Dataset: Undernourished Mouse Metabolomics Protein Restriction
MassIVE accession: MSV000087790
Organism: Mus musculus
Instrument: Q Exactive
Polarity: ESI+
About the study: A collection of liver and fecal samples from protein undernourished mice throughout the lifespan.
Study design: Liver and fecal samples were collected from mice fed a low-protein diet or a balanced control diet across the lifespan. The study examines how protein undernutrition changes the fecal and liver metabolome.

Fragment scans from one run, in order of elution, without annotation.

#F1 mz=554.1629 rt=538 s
# 40-100%
371.0919, 355.0609, 299.0544, 285.0029, 225.0374, 223.0583, 91.0552, 73.0450
# 10-40%
283.0231, 268.9718, 266.9914
# 0-10%
373.0701, 359.0200, 297.0755, 281.0447, 227.0164, 209.0070, 207.0270, 167.0514, 114.0707, 75.0244, 61.0093

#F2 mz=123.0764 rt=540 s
# 40-100%
123.0774, 82.0506
# 10-40%
96.0659, 83.0584, 81.0427
# 0-10%
108.0529, 107.0578, 97.0738, 95.0583, 54.0328

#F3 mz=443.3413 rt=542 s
# 40-100%
165.0871
# 10-40%
443.3410, 205.1172, 149.0926, 109.0987, 95.0833, 81.0678, 69.0683
# 0-10%
425.3301, 401.2065, 191.1024, 177.0865, 163.1078, 139.0734, 137.0930, 123.1144, 121.0982, 107.0829, 83.0835, 71.0840, 67.0528, 57.0686

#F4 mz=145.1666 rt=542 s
# 40-100%
121.9633, 100.1097
# 10-40%
62.9277
# 0-10%
103.9530, 72.0791

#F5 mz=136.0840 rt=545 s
# 40-100%
91.0521
# 10-40%
136.0830, 119.0333
# 0-10%
67.9764

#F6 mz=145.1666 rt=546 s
# 40-100%
121.9633, 100.1097
# 10-40%
62.9277
# 0-10%
103.9529, 72.0790

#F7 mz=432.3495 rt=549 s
# 40-100%
414.3390, 151.0718
# 10-40%
191.1020, 150.0641
# 0-10%
152.0796, 135.0770, 123.0778, 122.0698, 107.0465, 105.0676, 95.0834

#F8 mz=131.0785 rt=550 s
# 40-100%
85.0740
# 10-40%
97.0073, 89.1132, 88.1101, 88.0023, 87.0019, 86.0942
# 0-10%
115.9613, 109.8658, 82.0829, 82.0774, 77.9967, 74.0215, 71.0967, 52.9948, 51.9136

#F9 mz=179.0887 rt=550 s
# 40-100%
137.0789
# 10-40%
179.0888, 95.0581, 68.0478
# 0-10%
162.0991, 138.0992, 136.0840, 121.0727, 120.0532, 111.0888, 110.0687, 109.0732, 97.0737, 97.0373, 96.0533, 83.0583, 69.0432, 56.0120

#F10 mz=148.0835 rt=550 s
# 40-100%
148.0834, 107.0579
# 10-40%
67.0276, 66.0324
# 0-10%
125.0682, 124.9650, 123.9615, 121.0730, 108.0657, 108.0529, 105.0674, 80.0475

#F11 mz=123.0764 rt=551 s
# 40-100%
123.0774, 82.0506
# 0-10%
96.0658, 83.0584, 81.0427

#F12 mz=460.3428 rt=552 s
# 40-100%
165.0871
# 10-40%
460.3429, 442.3322, 164.0792, 119.0829
# 0-10%
417.8418, 414.3410, 205.1172, 166.0903, 149.0927, 137.0929, 136.0856, 121.0619, 95.0836, 83.8828, 67.0528, 59.0547

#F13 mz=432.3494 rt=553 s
# 40-100%
414.3389, 151.0718
# 10-40%
191.1021, 150.0640
# 0-10%
432.3485, 164.0791, 152.0797, 123.0776, 122.0698, 107.0467, 105.0673, 95.0834

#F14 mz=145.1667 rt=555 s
# 40-100%
121.9633, 100.1097, 62.9277
# 0-10%
103.9529, 72.0790

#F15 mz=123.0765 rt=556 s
# 40-100%
123.0773, 82.0506
# 10-40%
83.0584
# 0-10%
96.0661, 81.0428, 54.0328

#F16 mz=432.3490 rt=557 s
# 40-100%
432.3492, 151.0718
# 10-40%
414.3389, 191.1022, 150.0641, 105.0676
# 0-10%
164.0792, 152.0792, 135.0773, 123.0776, 122.0699, 121.0618, 107.0464, 95.0833

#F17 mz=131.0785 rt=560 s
# 40-100%
88.0022, 85.0740
# 10-40%
115.9614, 97.0075, 89.1133, 88.1100, 87.0022, 86.0943, 72.0789
# 0-10%
80.1061, 77.9967, 54.9365

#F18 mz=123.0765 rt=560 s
# 40-100%
123.0775, 82.0506
# 0-10%
97.0736, 96.0659, 95.0581, 83.0582, 81.0427, 54.0327

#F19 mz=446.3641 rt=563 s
# 40-100%
428.3541, 165.0871
# 10-40%
164.0793, 136.0851
# 0-10%
205.1174, 137.0928, 121.0619, 109.0987, 69.0683

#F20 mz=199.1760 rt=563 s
# 40-100%
74.0947
# 10-40%
199.1759, 158.1500, 100.0731, 85.0741, 72.0427
# 0-10%
137.0971, 120.0418, 110.9949, 95.0832, 83.8904, 83.0835, 61.0870

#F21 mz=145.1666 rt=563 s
# 40-100%
121.9633
# 10-40%
100.1097, 62.9277
# 0-10%
103.9530

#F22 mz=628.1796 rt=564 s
# 40-100%
371.0936, 355.0611, 299.0536, 285.0030, 225.0377, 91.0552, 73.0451
# 10-40%
359.0201, 283.0238, 268.9719, 266.9928, 227.0163, 223.0586, 167.0515
# 0-10%
445.1075, 429.0804, 313.1119, 297.0755, 194.2334, 178.8071, 141.9933, 138.9535

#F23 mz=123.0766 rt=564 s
# 40-100%
123.0775, 82.0507
# 0-10%
83.0584, 81.0678, 81.0426, 54.0329

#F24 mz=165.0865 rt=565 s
# 40-100%
165.0871, 137.0930
# 10-40%
119.0829, 109.0989, 67.0527
# 0-10%
122.0696, 91.0517, 83.0470, 81.0680, 60.9189, 55.0532

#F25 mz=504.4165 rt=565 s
# 40-100%
428.3539, 165.0873, 59.0592
# 10-40%
164.0795
# 0-10%
446.3629, 387.7209, 313.1796, 301.0765, 136.0849

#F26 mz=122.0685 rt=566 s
# 40-100%
122.0684
# 10-40%
105.0671, 104.0679, 81.0428, 57.0324, 56.0483

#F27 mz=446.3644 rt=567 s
# 40-100%
428.3540, 165.0871
# 10-40%
164.0793, 136.0850
# 0-10%
446.3649, 205.1169, 166.0911, 149.0925, 137.0928, 121.0619, 109.0983, 69.0683

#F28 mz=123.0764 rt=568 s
# 40-100%
123.0775, 82.0506
# 0-10%
96.0660, 95.0582, 83.0584, 81.0428, 54.0329

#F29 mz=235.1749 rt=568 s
# 40-100%
86.0944
# 10-40%
235.1751, 212.8921
# 0-10%
58.0640

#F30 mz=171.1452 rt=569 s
# 40-100%
171.1450, 100.1098, 89.0688, 72.0427
# 10-40%
154.1303, 113.1044, 83.0834, 72.0791, 55.0532
# 0-10%
128.1409, 110.0682, 70.0635, 60.0543, 59.0591

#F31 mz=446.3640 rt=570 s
# 40-100%
446.3644, 165.0871
# 10-40%
428.3541, 164.0793, 136.0851
# 0-10%
205.1180, 166.0905, 137.0930, 121.0621, 109.0987, 69.0682

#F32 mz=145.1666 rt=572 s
# 40-100%
121.9633
# 10-40%
100.1097, 62.9277
# 0-10%
103.9530

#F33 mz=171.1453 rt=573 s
# 40-100%
171.1451, 100.1097, 89.0688, 72.0427
# 10-40%
83.0836, 55.0532
# 0-10%
154.1301, 128.1403, 113.1046, 111.0890, 72.0790, 60.0545

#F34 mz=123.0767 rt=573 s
# 40-100%
123.0775, 82.0507

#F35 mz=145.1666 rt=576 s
# 40-100%
121.9633
# 10-40%
100.1097, 62.9277
# 0-10%
103.9529

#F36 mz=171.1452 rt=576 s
# 40-100%
171.1450, 100.1097, 89.0688, 72.0427
# 10-40%
83.0836, 55.0531
# 0-10%
130.0166, 127.8890, 72.0790

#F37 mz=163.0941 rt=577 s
# 40-100%
122.0684, 82.0506, 81.0428, 54.0328
# 10-40%
163.0938, 123.0763, 95.0580
# 0-10%
136.0836, 97.0735, 68.0478

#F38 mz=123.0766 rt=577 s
# 40-100%
123.0774, 82.0506
# 10-40%
83.0583
# 0-10%
96.0659, 81.0428

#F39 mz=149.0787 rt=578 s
# 40-100%
67.0276
# 10-40%
149.0787, 108.0659
# 0-10%
122.0682, 108.0543

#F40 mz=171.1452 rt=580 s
# 40-100%
171.1449, 100.1097, 89.0687, 72.0427
# 10-40%
113.1043, 83.0837, 72.0789, 55.0532
# 0-10%
154.1295, 128.1400, 125.0872, 112.8933, 111.0892, 110.0689, 99.8745, 60.0542

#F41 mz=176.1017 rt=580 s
# 40-100%
176.1017, 135.0759, 82.0505
# 10-40%
161.0782, 134.0681, 95.0582, 94.0503
# 0-10%
120.0526, 108.0656, 94.0380, 93.0425, 86.0215, 68.9820, 63.0285

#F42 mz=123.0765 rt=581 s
# 40-100%
123.0774, 82.0507
# 10-40%
83.0584
# 0-10%
96.0663, 81.0428

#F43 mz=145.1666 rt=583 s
# 40-100%
121.9633
# 10-40%
100.1097, 62.9277
# 0-10%
103.9529

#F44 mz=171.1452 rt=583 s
# 40-100%
171.1450, 100.1097, 89.0688, 72.0427
# 10-40%
83.0835, 72.0791, 55.0532
# 0-10%
128.1405, 113.1044, 111.0890, 98.9308, 80.9370, 64.0837

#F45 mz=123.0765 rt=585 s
# 40-100%
82.0506
# 10-40%
123.0773
# 0-10%
83.0583, 81.0427

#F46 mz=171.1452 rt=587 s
# 40-100%
171.1451, 100.1097, 89.0688, 72.0427
# 10-40%
83.0835, 55.0532
# 0-10%
161.0576, 128.1060, 109.8768, 86.9630, 81.0088, 72.0791, 56.0100, 50.9078

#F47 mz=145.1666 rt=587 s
# 40-100%
121.9633
# 10-40%
100.1097, 62.9277
# 0-10%
103.9528

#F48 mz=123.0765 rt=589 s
# 40-100%
82.0506
# 10-40%
123.0774
# 0-10%
83.0584, 81.0429

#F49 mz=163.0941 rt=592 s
# 40-100%
82.0506, 81.0428, 54.0329
# 10-40%
122.0686, 95.0580
# 0-10%
163.0941, 136.0841, 123.0761, 97.0739, 68.0481

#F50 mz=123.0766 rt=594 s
# 40-100%
123.0774, 82.0506
# 0-10%
107.0577, 96.0662, 83.0584, 81.0428

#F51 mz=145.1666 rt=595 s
# 40-100%
121.9633, 62.9277
# 10-40%
100.1097
# 0-10%
103.9529

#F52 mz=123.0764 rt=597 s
# 40-100%
123.0775, 82.0506
# 0-10%
83.0584, 81.0428, 54.0328

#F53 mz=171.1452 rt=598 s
# 40-100%
171.1450, 100.1097, 89.0688, 72.0427
# 10-40%
83.0836, 55.0532
# 0-10%
128.1405, 83.8728, 77.9458, 72.0790

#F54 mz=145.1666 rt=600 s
# 40-100%
121.9634
# 10-40%
100.1098, 62.9278
# 0-10%
103.9530
